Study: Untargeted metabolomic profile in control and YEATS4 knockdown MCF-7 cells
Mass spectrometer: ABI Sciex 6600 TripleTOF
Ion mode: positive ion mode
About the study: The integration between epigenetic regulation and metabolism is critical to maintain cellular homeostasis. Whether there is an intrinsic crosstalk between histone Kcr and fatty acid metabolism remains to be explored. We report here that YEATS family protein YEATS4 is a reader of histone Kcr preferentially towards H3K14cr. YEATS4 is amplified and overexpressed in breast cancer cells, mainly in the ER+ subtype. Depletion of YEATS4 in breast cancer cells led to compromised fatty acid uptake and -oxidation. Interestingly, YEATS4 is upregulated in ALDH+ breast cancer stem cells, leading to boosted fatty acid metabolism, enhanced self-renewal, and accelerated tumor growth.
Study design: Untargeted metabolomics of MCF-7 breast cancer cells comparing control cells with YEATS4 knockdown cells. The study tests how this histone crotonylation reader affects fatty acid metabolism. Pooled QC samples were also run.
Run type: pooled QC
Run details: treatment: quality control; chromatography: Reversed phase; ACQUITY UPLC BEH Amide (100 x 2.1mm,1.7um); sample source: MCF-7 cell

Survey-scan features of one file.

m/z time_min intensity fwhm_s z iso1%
531.299 5.22 2.6e3 5 1 31
569.256 5.22 2.2e3 4 1 26
370.116 5.22 1.8e3 3 - -
203.147 5.24 4.8e3 5 - -
288.213 5.25 2.6e3 9 1 16
207.105 5.26 2.6e3 4 - -
118.089 5.28 1.4e4 17 - -
71.953 5.28 2.4e3 22 - -
566.217 5.28 1.6e3 3 - -
455.218 5.29 2.4e3 3 - -
748.788 5.30 1.0e4 3 2 65
241.164 5.30 8.9e3 21 1 15
729.807 5.30 8.6e3 4 2 75
136.066 5.30 7.3e3 10 1 10
182.087 5.30 6.9e3 16 1 11
140.006 5.30 4.9e3 18 - -
165.060 5.30 4.9e3 16 - -
150.062 5.30 4.4e3 15 - -
988.514 5.30 3.9e3 3 1 51
456.336 5.30 3.8e3 8 1 31
152.075 5.30 3.1e3 16 1 10
130.090 5.30 2.4e3 7 - -
217.114 5.30 2.0e3 5 - -
84.083 5.30 1.9e3 5 - -
826.838 5.32 7.0e3 4 2 74
148.047 5.32 5.7e3 16 - -
305.136 5.32 5.0e3 16 - -
205.093 5.32 3.8e3 23 - -
133.036 5.32 2.9e3 12 - -
129.070 5.32 2.3e3 4 - -
327.019 5.32 2.0e3 11 1 17
110.074 5.32 1.9e3 10 - -
400.235 5.32 1.6e3 7 - -
741.780 5.33 1.0e4 3 2 63
807.857 5.33 9.9e3 3 2 81
250.997 5.33 4.4e3 10 - -
123.059 5.33 4.0e3 13 - -
295.140 5.33 2.9e3 4 - -
146.085 5.33 1.9e3 4 - -
818.848 5.33 1.8e3 3 2 74
259.149 5.34 7.1e3 3 - -
149.028 5.34 6.2e3 23 - -
606.196 5.34 5.9e3 4 2 49
289.060 5.34 4.8e3 9 1 15
160.102 5.34 3.5e3 10 - -
714.812 5.34 3.2e3 3 2 67
733.793 5.34 3.0e3 4 2 73
378.147 5.34 2.4e3 4 1 40
799.869 5.34 1.8e3 4 2 93
788.880 5.34 1.7e3 4 2 80
587.218 5.36 1.4e4 4 2 53
184.079 5.36 1.1e4 11 - -
245.159 5.36 8.7e3 4 1 13
92.019 5.36 7.6e3 4 - -
1135.473 5.36 7.3e3 4 1 49
1028.415 5.36 4.8e3 4 - -
438.192 5.36 3.9e3 4 - -
234.141 5.36 3.6e3 4 - -
579.229 5.36 3.4e3 4 - -
386.128 5.36 3.3e3 3 - -
936.497 5.36 3.2e3 4 1 45
703.821 5.36 2.9e3 4 2 68
161.098 5.36 2.8e3 4 - -
369.227 5.36 2.3e3 4 - -
598.208 5.36 2.1e3 4 2 58
1066.377 5.36 2.1e3 4 - -
558.095 5.36 1.9e3 4 - -
225.071 5.36 1.9e3 4 - -
494.294 5.36 1.9e3 4 - -
446.153 5.36 1.7e3 7 1 25
68.051 5.37 1.2e4 4 1 6
175.125 5.37 6.5e3 5 - -
502.125 5.37 5.5e3 3 1 24
156.081 5.37 5.2e3 5 - -
481.187 5.37 3.4e3 3 - -
443.230 5.37 2.9e3 5 - -
1097.514 5.37 2.8e3 4 1 59
375.113 5.37 2.6e3 6 1 19
198.097 5.37 2.3e3 3 - -
568.239 5.37 2.2e3 4 2 63
213.131 5.37 2.2e3 13 1 16
112.026 5.37 1.7e3 3 - -
155.086 5.39 3.5e3 3 - -
227.122 5.39 3.1e3 6 - -
500.289 5.39 1.9e3 4 - -
217.057 5.40 1.4e4 3 - -
188.029 5.40 6.5e3 4 - -
128.006 5.40 4.6e3 3 - -
464.280 5.40 3.3e3 3 - -
169.033 5.40 2.3e3 5 - -
239.040 5.40 1.7e3 4 - -
279.170 5.41 3.0e3 25 - -
143.122 5.41 2.4e3 3 - -
825.415 5.42 1.4e4 3 1 33
301.111 5.42 1.3e4 3 - -
285.139 5.42 1.1e4 5 - -
394.231 5.42 6.8e3 3 - -
215.146 5.42 5.1e3 19 1 13
178.091 5.42 4.5e3 4 - -
547.287 5.42 4.1e3 4 - -
207.996 5.42 4.0e3 4 - -
454.166 5.42 2.2e3 4 - -
585.233 5.42 1.6e3 3 - -
432.187 5.43 1.5e4 3 1 15
563.261 5.43 9.8e3 3 1 30
131.683 5.43 9.5e3 5 - -
212.042 5.43 8.2e3 3 - -
416.216 5.43 6.2e3 4 - -
88.089 5.43 3.4e3 3 - -
678.367 5.43 3.2e3 3 - -
678.243 5.43 3.0e3 2 - -
330.153 5.43 3.0e3 7 - -
536.187 5.43 2.6e3 24 - -
208.177 5.43 2.3e3 21 - -
548.283 5.43 1.7e3 3 - -
115.053 5.44 8.1e3 5 - -
230.052 5.44 3.5e3 3 - -
809.433 5.44 2.1e3 3 - -
155.016 5.44 1.9e3 2 - -
716.199 5.44 1.8e3 2 - -
123.058 5.45 4.4e3 2 - -
87.057 5.45 2.6e3 5 - -
307.009 5.45 2.0e3 3 - -
269.051 5.46 5.4e3 3 - -
203.039 5.46 5.0e3 2 - -
158.122 5.46 4.7e3 5 - -
189.130 5.47 1.4e4 3 - -
396.143 5.47 8.5e3 2 - -
152.026 5.47 6.7e3 5 - -
174.013 5.47 6.2e3 2 - -
720.863 5.47 2.0e3 3 - -
537.185 5.47 1.8e3 5 - -
440.108 5.48 1.1e4 3 - -
299.064 5.48 1.0e4 3 - -
84.046 5.48 9.8e3 3 - -
351.082 5.48 8.1e3 2 - -
233.051 5.48 7.8e3 2 - -
176.046 5.48 6.3e3 3 - -
295.111 5.48 4.5e3 5 - -
277.082 5.48 4.1e3 2 - -
436.157 5.48 3.6e3 3 - -
147.080 5.48 3.4e3 3 - -
70.067 5.48 3.0e3 3 - -
345.260 5.48 2.4e3 2 - -
180.009 5.49 5.4e3 3 - -
824.361 5.49 4.1e3 2 - -
110.074 5.49 3.3e3 3 - -
223.996 5.50 1.4e4 3 - -
256.023 5.52 1.2e4 4 - -
373.992 5.52 1.0e4 3 - -
455.999 5.52 8.4e3 3 - -
274.920 5.52 8.2e3 4 - -
657.074 5.52 5.6e3 7 - -
168.950 5.52 4.9e3 3 - -
361.992 5.52 4.8e3 3 - -
404.005 5.53 1.1e4 8 - -
200.075 5.53 7.2e3 3 - -
325.147 5.53 6.0e3 3 - -
356.927 5.53 4.3e3 3 - -
514.044 5.53 3.4e3 3 - -
787.986 5.53 3.3e3 7 - -
443.998 5.53 3.2e3 4 - -
486.010 5.54 1.2e4 7 - -
452.102 5.54 5.5e3 5 - -
524.480 5.54 4.0e3 5 - -
512.125 5.54 3.5e3 3 - -
659.475 5.54 3.3e3 5 - -
595.005 5.54 2.7e3 5 - -
608.009 5.54 2.6e3 7 - -
626.062 5.56 1.4e4 5 1 30
738.081 5.56 1.3e4 6 1 32
708.069 5.56 1.1e4 6 1 35
902.096 5.56 7.4e3 6 1 39
872.083 5.56 7.2e3 5 1 51
380.042 5.56 6.1e3 7 - -
216.030 5.56 5.5e3 8 - -
647.493 5.56 5.1e3 6 - -
676.512 5.56 5.0e3 4 - -
984.102 5.56 4.6e3 5 - -
686.963 5.56 4.0e3 7 - -
556.529 5.56 4.0e3 5 - -
594.133 5.56 3.9e3 4 - -
770.502 5.56 3.8e3 4 - -
823.485 5.56 3.5e3 4 - -
688.994 5.56 3.5e3 3 - -
301.152 5.56 3.3e3 11 - -
864.489 5.56 3.3e3 4 - -
700.476 5.56 2.9e3 5 - -
780.953 5.56 2.8e3 4 - -
551.470 5.57 1.1e4 7 - -
820.087 5.57 1.0e4 6 1 29
768.470 5.57 9.2e3 7 - -
790.075 5.57 8.3e3 5 1 42
954.091 5.57 5.8e3 5 1 43
582.525 5.57 5.7e3 4 2 54
761.547 5.57 5.6e3 4 - -
717.516 5.57 5.5e3 4 - -
565.485 5.57 5.3e3 6 - -
811.508 5.57 4.4e3 4 - -
657.442 5.57 4.4e3 6 - -
268.189 5.57 3.9e3 6 - -
782.483 5.57 3.9e3 4 - -
1131.939 5.57 3.7e3 4 - -
852.505 5.57 3.4e3 4 - -
577.465 5.57 3.1e3 5 - -
705.536 5.57 2.8e3 3 - -
512.499 5.57 2.8e3 3 - -
934.515 5.57 2.6e3 3 - -
931.981 5.58 1.6e4 4 2 57
820.953 5.58 1.5e4 6 - -
703.501 5.58 1.5e4 5 - -
1002.010 5.58 1.5e4 4 1 30
855.034 5.58 1.5e4 4 2 68
674.481 5.58 1.4e4 5 2 41
867.515 5.58 1.4e4 4 - -
468.965 5.58 1.4e4 6 2 38
785.509 5.58 1.3e4 5 - -
633.477 5.58 1.3e4 5 - -
838.495 5.58 1.3e4 5 - -
697.945 5.58 1.3e4 7 2 43
978.046 5.58 1.3e4 4 - -
1084.019 5.58 1.2e4 4 - -
1160.961 5.58 1.2e4 6 1 42
1013.989 5.58 1.1e4 4 2 80
920.501 5.58 1.1e4 4 - -
814.532 5.58 9.6e3 4 2 72
1095.997 5.58 9.5e3 4 2 72
809.472 5.58 9.4e3 5 2 158
802.049 5.58 9.1e3 3 2 67
727.464 5.58 9.0e3 5 - -
937.040 5.58 9.0e3 4 2 95
961.506 5.58 8.9e3 5 - -
896.537 5.58 8.6e3 4 2 65
949.522 5.58 8.4e3 4 - -
1066.971 5.58 8.3e3 4 2 68
1002.507 5.58 8.3e3 4 - -
850.477 5.58 8.1e3 5 2 59
1072.036 5.58 7.7e3 4 2 97
990.528 5.58 7.6e3 4 2 60
891.478 5.58 7.5e3 5 2 156
1166.022 5.58 7.4e3 4 - -
1060.056 5.58 7.3e3 4 - -
1148.981 5.58 7.2e3 4 2 74
638.534 5.58 7.1e3 5 - -
1084.515 5.58 7.1e3 4 - -
1178.001 5.58 7.0e3 4 2 73
884.054 5.58 6.9e3 4 2 71
1189.984 5.58 6.7e3 4 2 97
1031.531 5.58 6.6e3 4 - -
594.506 5.58 6.6e3 4 - -
1019.048 5.58 6.5e3 3 - -
1055.491 5.58 6.5e3 4 2 127
978.546 5.58 6.4e3 4 - -
553.504 5.58 6.4e3 5 - -
720.044 5.58 6.3e3 4 2 109
843.552 5.58 6.2e3 4 - -
966.065 5.58 6.1e3 3 - -
1154.039 5.58 6.0e3 3 2 70
1113.537 5.58 5.3e3 4 2 181
606.488 5.58 5.2e3 4 - -
1137.504 5.58 5.2e3 4 2 127
1166.518 5.58 4.6e3 4 - -
635.511 5.58 4.5e3 4 - -
1142.056 5.58 4.5e3 3 - -
664.533 5.58 4.2e3 3 2 57
623.527 5.58 4.1e3 4 - -
907.008 5.58 4.1e3 5 - -
840.524 5.58 3.8e3 3 - -
729.499 5.58 3.6e3 4 - -
799.524 5.58 3.4e3 4 - -
758.520 5.58 3.4e3 4 - -
997.447 5.58 3.3e3 5 2 131
473.014 5.59 1.6e4 7 - -
996.947 5.59 1.5e4 6 1 29
715.485 5.59 1.4e4 5 - -
738.946 5.59 1.4e4 6 1 28
779.952 5.59 1.3e4 6 2 49
1078.955 5.59 1.3e4 6 1 30
861.958 5.59 1.2e4 6 1 26
943.965 5.59 1.2e4 5 1 26
810.954 5.59 1.2e4 7 1 25
742.998 5.59 1.2e4 6 - -
1043.008 5.59 1.2e4 3 2 74
984.967 5.59 1.1e4 4 - -
902.960 5.59 1.1e4 5 1 30
1025.970 5.59 1.0e4 4 - -
597.533 5.59 9.5e3 5 - -
1125.018 5.59 9.2e3 4 - -
686.462 5.59 8.3e3 7 - -
973.487 5.59 8.0e3 5 2 141
645.460 5.59 7.4e3 7 - -
955.946 5.59 7.2e3 6 - -
1107.979 5.59 7.2e3 4 1 38
825.004 5.59 6.5e3 6 - -
1037.955 5.59 6.1e3 5 - -
944.464 5.59 6.1e3 5 - -
862.455 5.59 6.0e3 5 2 54
821.454 5.59 5.7e3 7 - -
985.471 5.59 5.6e3 5 - -
903.460 5.59 5.3e3 5 2 61
1026.473 5.59 5.3e3 5 - -
952.982 5.59 4.7e3 6 - -
1119.955 5.59 4.6e3 4 - -
1108.478 5.59 4.4e3 4 - -
1079.454 5.59 4.4e3 4 2 89
353.018 5.59 4.3e3 5 - -
541.521 5.59 4.3e3 4 - -
870.973 5.59 3.8e3 6 - -
1066.107 5.59 3.8e3 5 - -
874.435 5.59 3.2e3 5 - -
481.446 5.59 3.1e3 7 - -
448.997 5.59 2.9e3 5 - -
833.433 5.59 2.9e3 4 - -
1120.456 5.59 2.6e3 5 - -
254.990 5.59 2.5e3 4 - -
869.996 5.59 2.4e3 7 - -
293.973 5.60 1.5e4 7 1 28
622.976 5.60 1.4e4 7 1 26
914.941 5.60 1.4e4 6 1 26
615.937 5.60 1.4e4 7 - -
574.934 5.60 1.3e4 7 - -
656.939 5.60 1.3e4 6 1 22
391.009 5.60 1.2e4 7 - -
492.926 5.60 1.0e4 7 - -
791.931 5.60 8.2e3 5 2 50
684.953 5.60 8.0e3 7 - -
709.925 5.60 8.0e3 6 - -
873.939 5.60 7.4e3 6 - -
892.964 5.60 6.8e3 7 - -
627.920 5.60 6.5e3 7 - -
766.958 5.60 6.0e3 7 - -
284.983 5.60 5.8e3 7 - -
1020.910 5.60 5.2e3 6 - -
739.445 5.60 5.1e3 7 2 74
844.915 5.60 5.0e3 6 - -
439.942 5.60 4.9e3 7 - -
1184.919 5.60 4.8e3 5 - -
616.434 5.60 4.8e3 7 - -
762.908 5.60 4.6e3 6 - -
680.901 5.60 4.4e3 6 - -
1080.934 5.60 4.3e3 6 - -
219.079 5.60 4.3e3 5 - -
575.433 5.60 4.2e3 7 - -
938.902 5.60 4.1e3 7 - -
751.428 5.60 3.9e3 6 2 132
1058.948 5.60 3.8e3 6 - -
1172.945 5.60 3.6e3 3 - -
956.444 5.60 3.5e3 6 - -
427.002 5.60 3.3e3 8 - -
788.968 5.60 3.3e3 5 - -
930.972 5.60 3.1e3 3 - -
202.975 5.60 2.6e3 7 - -
848.963 5.60 2.5e3 6 - -
614.979 5.60 2.4e3 7 - -
540.970 5.61 1.6e4 7 - -
602.946 5.61 1.4e4 7 - -
438.932 5.61 1.4e4 4 - -
520.939 5.61 1.3e4 3 - -
458.962 5.61 1.3e4 7 - -
376.956 5.61 1.3e4 7 - -
504.907 5.61 1.2e4 3 - -
728.946 5.61 1.2e4 7 - -
533.929 5.61 1.1e4 7 2 37
646.938 5.61 1.0e4 7 - -
210.964 5.61 1.0e4 9 - -
344.997 5.61 8.3e3 9 - -
545.911 5.61 7.3e3 7 - -
774.890 5.61 6.9e3 5 - -
105.998 5.61 6.6e3 7 - -
460.941 5.61 6.0e3 7 - -
856.897 5.61 5.9e3 6 - -
564.929 5.61 5.9e3 3 - -
834.915 5.61 5.7e3 7 - -
721.907 5.61 5.3e3 6 - -
803.912 5.61 4.6e3 6 - -
624.954 5.61 4.2e3 7 - -
166.089 5.61 4.1e3 3 - -
894.938 5.61 4.0e3 7 - -
812.932 5.61 3.8e3 7 - -
542.949 5.61 3.8e3 7 - -
976.948 5.61 3.6e3 7 - -
455.998 5.61 3.5e3 3 - -
509.009 5.61 3.5e3 7 - -
451.923 5.61 3.2e3 7 - -
356.926 5.62 1.0e4 3 - -
422.901 5.62 8.8e3 4 - -
446.864 5.62 7.7e3 3 - -
400.918 5.62 6.4e3 3 - -
62.983 5.62 6.3e3 10 - -
340.894 5.62 6.2e3 3 - -
262.990 5.62 5.8e3 13 - -
373.993 5.62 4.5e3 3 - -
402.897 5.62 4.0e3 3 - -
84.966 5.62 3.9e3 10 - -
343.059 5.64 1.5e4 2 - -
173.035 5.64 1.5e4 4 - -
471.994 5.64 1.2e4 2 - -
495.957 5.64 9.1e3 2 - -
168.951 5.64 8.3e3 6 - -
429.981 5.64 7.9e3 3 - -
